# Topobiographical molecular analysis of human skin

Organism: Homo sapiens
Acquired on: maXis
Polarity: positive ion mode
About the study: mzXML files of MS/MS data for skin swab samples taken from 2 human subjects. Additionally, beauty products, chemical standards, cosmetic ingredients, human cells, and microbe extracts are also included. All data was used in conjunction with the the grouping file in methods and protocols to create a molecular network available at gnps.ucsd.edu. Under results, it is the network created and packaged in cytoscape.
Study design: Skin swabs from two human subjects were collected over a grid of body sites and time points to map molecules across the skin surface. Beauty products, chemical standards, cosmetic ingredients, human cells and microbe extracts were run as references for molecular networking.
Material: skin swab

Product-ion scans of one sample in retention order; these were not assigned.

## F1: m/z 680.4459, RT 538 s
picco 327.074 int. 58
picco 337.103 int. 638
picco 338.107 int. 138
picco 365.133 int. 999
picco 366.137 int. 225
picco 383.140 int. 69
picco 439.198 int. 101
picco 495.271 int. 50
picco 663.452 int. 249
picco 664.454 int. 158

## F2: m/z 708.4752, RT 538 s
picco 327.080 int. 51
picco 365.135 int. 999
picco 366.137 int. 308
picco 367.144 int. 46
picco 383.139 int. 83
picco 439.201 int. 175
picco 440.208 int. 36
picco 495.268 int. 69
picco 663.452 int. 60
picco 664.465 int. 52

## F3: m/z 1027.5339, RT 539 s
picco 146.103 int. 61
picco 243.098 int. 83
picco 253.157 int. 63
picco 298.734 int. 58
picco 365.016 int. 53
picco 365.134 int. 999
picco 366.136 int. 330
picco 401.224 int. 55
picco 664.456 int. 93
picco 685.429 int. 68

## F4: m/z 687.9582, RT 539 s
picco 109.100 int. 84
picco 157.120 int. 158
picco 187.134 int. 84
picco 235.127 int. 84
picco 493.389 int. 94
picco 684.520 int. 87
picco 685.431 int. 999
picco 685.509 int. 249
picco 686.016 int. 133
picco 686.435 int. 673

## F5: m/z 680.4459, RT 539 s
picco 337.102 int. 521
picco 338.105 int. 115
picco 365.134 int. 999
picco 366.137 int. 269
picco 383.140 int. 77
picco 439.202 int. 54
picco 495.261 int. 47
picco 607.385 int. 57
picco 663.451 int. 231
picco 664.455 int. 109

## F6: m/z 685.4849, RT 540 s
picco 340.119 int. 548
picco 340.941 int. 529
picco 365.127 int. 999
picco 366.134 int. 568
picco 411.362 int. 627
picco 496.272 int. 803
picco 553.336 int. 627
picco 608.396 int. 627
picco 666.457 int. 881
picco 677.501 int. 529

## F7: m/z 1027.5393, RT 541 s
picco 177.093 int. 71
picco 344.150 int. 85
picco 361.231 int. 78
picco 365.134 int. 999
picco 366.136 int. 299
picco 367.150 int. 133
picco 496.251 int. 78
picco 639.094 int. 78
picco 685.425 int. 139
picco 716.917 int. 82

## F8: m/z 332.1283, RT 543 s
picco 105.032 int. 354
picco 149.058 int. 999
picco 150.061 int. 129
picco 151.062 int. 50
picco 172.068 int. 52
picco 183.134 int. 47
picco 185.122 int. 55
picco 242.228 int. 50
picco 267.158 int. 52

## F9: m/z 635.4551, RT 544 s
picco 115.109 int. 713
picco 116.084 int. 500
picco 173.150 int. 607
picco 283.261 int. 999
picco 365.128 int. 535
picco 626.983 int. 785
picco 627.480 int. 999
picco 627.986 int. 767
picco 632.576 int. 624
picco 633.322 int. 678

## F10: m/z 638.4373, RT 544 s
picco 173.152 int. 252
picco 272.188 int. 152
picco 327.753 int. 152
picco 337.105 int. 262
picco 411.355 int. 157
picco 626.970 int. 471
picco 635.490 int. 999
picco 635.555 int. 166
picco 635.991 int. 813
picco 636.487 int. 257

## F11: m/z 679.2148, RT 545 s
picco 283.268 int. 56
picco 327.076 int. 40
picco 337.104 int. 598
picco 338.108 int. 132
picco 365.133 int. 999
picco 366.137 int. 207
picco 383.135 int. 114
picco 663.453 int. 78
picco 664.456 int. 40
picco 677.483 int. 41

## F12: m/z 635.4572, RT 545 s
picco 115.109 int. 541
picco 117.089 int. 408
picco 173.151 int. 999
picco 233.171 int. 591
picco 337.100 int. 782
picco 626.975 int. 816
picco 627.477 int. 483
picco 627.977 int. 325
picco 629.954 int. 333
picco 633.416 int. 441

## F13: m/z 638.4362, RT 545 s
picco 115.109 int. 177
picco 173.150 int. 214
picco 337.104 int. 117
picco 622.414 int. 105
picco 626.971 int. 182
picco 627.477 int. 131
picco 629.450 int. 180
picco 635.484 int. 999
picco 635.989 int. 841
picco 636.489 int. 435

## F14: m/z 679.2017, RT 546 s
picco 337.102 int. 496
picco 338.107 int. 152
picco 365.134 int. 999
picco 366.135 int. 189
picco 383.137 int. 57
picco 439.203 int. 39
picco 495.263 int. 43
picco 663.450 int. 72
picco 664.458 int. 42
picco 677.616 int. 40

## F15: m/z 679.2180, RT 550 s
picco 283.259 int. 27
picco 337.102 int. 469
picco 338.105 int. 175
picco 339.104 int. 29
picco 365.133 int. 999
picco 366.136 int. 335
picco 367.139 int. 47
picco 663.452 int. 37
picco 664.455 int. 28
picco 677.609 int. 29

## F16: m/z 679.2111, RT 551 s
picco 283.264 int. 16
picco 337.103 int. 573
picco 338.104 int. 116
picco 339.112 int. 18
picco 365.134 int. 999
picco 366.135 int. 235
picco 367.141 int. 46
picco 676.436 int. 14
picco 676.602 int. 18
picco 677.487 int. 14

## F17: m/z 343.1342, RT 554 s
picco 105.033 int. 359
picco 106.034 int. 70
picco 129.987 int. 67
picco 163.073 int. 999
picco 164.077 int. 81
picco 172.104 int. 61
picco 179.064 int. 72
picco 210.086 int. 75
picco 232.022 int. 58
picco 309.216 int. 64

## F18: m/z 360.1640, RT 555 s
picco 105.032 int. 292
picco 106.035 int. 31
picco 158.962 int. 18
picco 163.074 int. 999
picco 164.076 int. 106
picco 165.075 int. 18
picco 192.940 int. 28
picco 226.944 int. 25
picco 227.112 int. 21
picco 357.278 int. 15

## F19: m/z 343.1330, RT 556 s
picco 105.032 int. 386
picco 107.967 int. 62
picco 120.002 int. 62
picco 139.109 int. 65
picco 162.189 int. 62
picco 163.073 int. 999
picco 164.077 int. 137
picco 175.952 int. 62
picco 223.126 int. 65
picco 309.206 int. 65

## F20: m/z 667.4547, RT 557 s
picco 115.109 int. 189
picco 117.089 int. 120
picco 173.150 int. 117
picco 365.141 int. 255
picco 655.991 int. 132
picco 656.495 int. 123
picco 664.508 int. 912
picco 665.011 int. 999
picco 665.464 int. 126
picco 665.510 int. 444

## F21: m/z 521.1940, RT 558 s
picco 105.032 int. 647
picco 107.967 int. 999
picco 121.105 int. 735
picco 179.099 int. 676
picco 184.884 int. 794
picco 257.152 int. 676
picco 345.786 int. 647
picco 365.133 int. 676
picco 370.815 int. 647
picco 509.353 int. 676

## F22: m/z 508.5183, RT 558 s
picco 191.063 int. 702
picco 256.261 int. 999
picco 271.267 int. 540
picco 284.299 int. 567
picco 315.269 int. 567
picco 327.206 int. 513
picco 337.100 int. 540
picco 366.122 int. 540
picco 373.201 int. 513
picco 473.739 int. 648

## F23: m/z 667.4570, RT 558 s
picco 115.110 int. 61
picco 173.151 int. 100
picco 655.998 int. 142
picco 656.499 int. 141
picco 657.511 int. 63
picco 658.978 int. 77
picco 659.485 int. 51
picco 664.507 int. 999
picco 665.011 int. 772
picco 665.510 int. 422

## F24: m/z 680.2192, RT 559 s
picco 214.152 int. 22
picco 337.102 int. 677
picco 338.107 int. 110
picco 339.105 int. 37
picco 365.133 int. 999
picco 366.136 int. 203
picco 367.141 int. 57
picco 663.448 int. 45
picco 664.454 int. 26
picco 676.620 int. 47

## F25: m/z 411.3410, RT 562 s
picco 107.966 int. 999
picco 145.095 int. 367
picco 155.097 int. 397
picco 158.965 int. 367
picco 177.090 int. 632
picco 178.092 int. 353
picco 273.173 int. 411
picco 319.395 int. 382
picco 350.114 int. 353
picco 409.300 int. 353

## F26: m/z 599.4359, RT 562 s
picco 99.043 int. 41
picco 119.083 int. 47
picco 121.099 int. 59
picco 139.104 int. 63
picco 173.126 int. 43
picco 295.189 int. 102
picco 365.128 int. 74
picco 411.359 int. 999
picco 412.363 int. 404
picco 413.364 int. 62

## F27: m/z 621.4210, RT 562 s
picco 134.106 int. 568
picco 166.129 int. 529
picco 173.150 int. 607
picco 215.151 int. 607
picco 305.939 int. 568
picco 365.128 int. 725
picco 387.266 int. 725
picco 389.247 int. 607
picco 618.285 int. 999
picco 619.311 int. 588

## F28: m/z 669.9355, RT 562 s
picco 173.151 int. 95
picco 243.174 int. 70
picco 311.218 int. 86
picco 365.133 int. 99
picco 658.479 int. 70
picco 658.977 int. 77
picco 666.007 int. 70
picco 666.987 int. 999
picco 667.487 int. 870
picco 667.990 int. 563

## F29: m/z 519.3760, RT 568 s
picco 177.090 int. 999
picco 226.947 int. 277
picco 239.138 int. 397
picco 240.141 int. 397
picco 249.931 int. 277
picco 257.152 int. 277
picco 317.706 int. 301
picco 365.127 int. 409
picco 453.834 int. 277
picco 516.476 int. 301

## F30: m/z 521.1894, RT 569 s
picco 98.983 int. 999
picco 161.130 int. 488
picco 184.887 int. 599
picco 190.901 int. 466
picco 192.034 int. 488
picco 256.257 int. 466
picco 308.825 int. 466
picco 321.114 int. 533
picco 327.202 int. 466
picco 455.186 int. 488
